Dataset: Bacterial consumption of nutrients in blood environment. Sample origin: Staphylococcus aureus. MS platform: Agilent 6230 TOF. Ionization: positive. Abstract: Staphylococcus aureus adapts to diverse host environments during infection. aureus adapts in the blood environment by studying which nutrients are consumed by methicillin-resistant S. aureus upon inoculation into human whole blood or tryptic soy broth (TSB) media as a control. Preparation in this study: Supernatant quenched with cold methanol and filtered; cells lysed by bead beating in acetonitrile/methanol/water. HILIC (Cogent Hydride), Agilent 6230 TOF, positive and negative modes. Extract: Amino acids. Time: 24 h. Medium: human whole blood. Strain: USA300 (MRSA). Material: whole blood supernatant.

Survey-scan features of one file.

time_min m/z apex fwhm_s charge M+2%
13.77 123.016 1.6e4 8 - -
13.77 296.159 6.6e3 13 - -
13.78 327.120 1.0e4 26 - -
13.78 285.097 9.8e3 9 - -
13.78 263.173 8.7e3 11 - -
13.78 302.968 8.0e3 58 - -
13.78 191.062 6.5e3 13 - -
13.80 322.189 1.5e4 12 - -
13.80 159.014 7.8e3 22 - -
13.80 113.049 6.6e3 24 - -
13.80 319.138 6.4e3 6 - -
13.82 210.104 1.9e4 32 - -
13.82 84.995 1.0e4 31 - -
13.82 262.099 9.5e3 10 - -
13.82 273.171 6.4e3 11 - -
13.82 351.177 6.4e3 5 - -
13.82 142.079 6.3e3 7 - -
13.83 198.212 3.8e4 14 - -
13.83 235.135 1.4e4 25 - -
13.83 307.140 9.3e3 7 - -
13.83 445.297 7.6e3 18 - -
13.83 395.410 7.6e3 13 - -
13.83 315.032 7.1e3 15 - -
13.83 279.212 6.6e3 31 - -
13.83 218.154 6.4e3 10 - -
13.85 279.142 1.3e4 25 - -
13.85 171.092 1.3e4 9 - -
13.85 459.311 7.0e3 17 - -
13.87 223.094 1.6e4 45 - -
13.87 294.014 1.3e4 7 - -
13.87 249.107 1.2e4 32 - -
13.87 309.143 9.8e3 38 - -
13.87 115.082 9.7e3 52 - -
13.87 281.150 9.6e3 29 - -
13.87 216.070 8.5e3 6 - -
13.87 232.106 7.6e3 12 - -
13.87 276.084 7.0e3 15 - -
13.87 273.089 7.0e3 12 - -
13.88 198.714 1.3e4 14 - -
13.88 222.114 1.0e4 6 - -
13.88 112.554 9.2e3 16 - -
13.88 203.098 8.0e3 15 - -
13.90 268.251 8.1e3 16 - -
13.90 158.082 7.7e3 68 - -
13.92 151.627 2.0e4 11 - -
13.93 323.168 7.5e3 9 - -
13.93 399.244 7.5e3 8 - -
13.95 199.133 7.5e3 6 - -
13.97 254.237 2.0e4 17 - -
13.97 283.104 1.4e4 132 - -
13.97 279.146 1.3e4 8 - -
13.98 147.980 9.4e3 324 - -
13.98 280.186 9.1e3 21 - -
13.98 305.126 8.1e3 28 - -
14.00 255.224 1.7e4 28 - -
14.00 171.089 1.2e4 11 - -
14.00 281.156 9.7e3 7 - -
14.00 56.975 8.7e3 50 - -
14.00 272.091 7.1e3 17 - -
14.02 277.135 8.3e3 25 - -
14.02 254.114 7.5e3 14 - -
14.03 176.042 7.4e3 68 - -
14.07 205.059 1.1e4 11 - -
14.07 281.152 9.4e3 14 - -
14.07 238.113 8.7e3 10 - -
14.07 158.968 8.0e3 29 - -
14.07 188.060 7.6e3 25 - -
14.07 216.077 7.5e3 9 - -
14.07 291.108 6.8e3 10 - -
14.07 273.168 6.4e3 23 - -
14.08 228.100 1.8e4 32 - -
14.08 203.057 1.3e4 6 - -
14.08 270.111 1.3e4 89 - -
14.08 280.175 7.6e3 12 - -
14.08 520.343 6.8e3 71 - -
14.10 273.090 7.5e3 9 - -
14.13 252.989 1.2e4 6 - -
14.13 285.097 1.1e4 29 - -
14.13 305.123 8.3e3 10 - -
14.13 291.113 6.7e3 7 - -
14.13 218.154 6.3e3 18 - -
14.15 238.115 9.4e3 20 - -
14.15 142.079 8.4e3 9 - -
14.15 113.047 6.7e3 18 - -
14.17 295.154 2.9e4 153 - -
14.17 293.148 1.9e4 7 - -
14.17 123.015 1.5e4 22 - -
14.17 217.044 1.3e4 15 - -
14.17 213.103 1.0e4 46 - -
14.17 296.162 7.8e3 15 - -
14.17 254.111 7.4e3 17 - -
14.18 247.192 1.1e4 30 - -
14.18 307.136 8.6e3 26 - -
14.18 263.167 8.0e3 9 - -
14.18 236.135 7.0e3 14 - -
14.20 205.061 1.4e4 106 - -
14.20 115.081 8.9e3 23 - -
14.20 199.133 7.0e3 10 - -
14.22 249.104 1.1e4 9 - -
14.22 172.087 7.2e3 29 - -
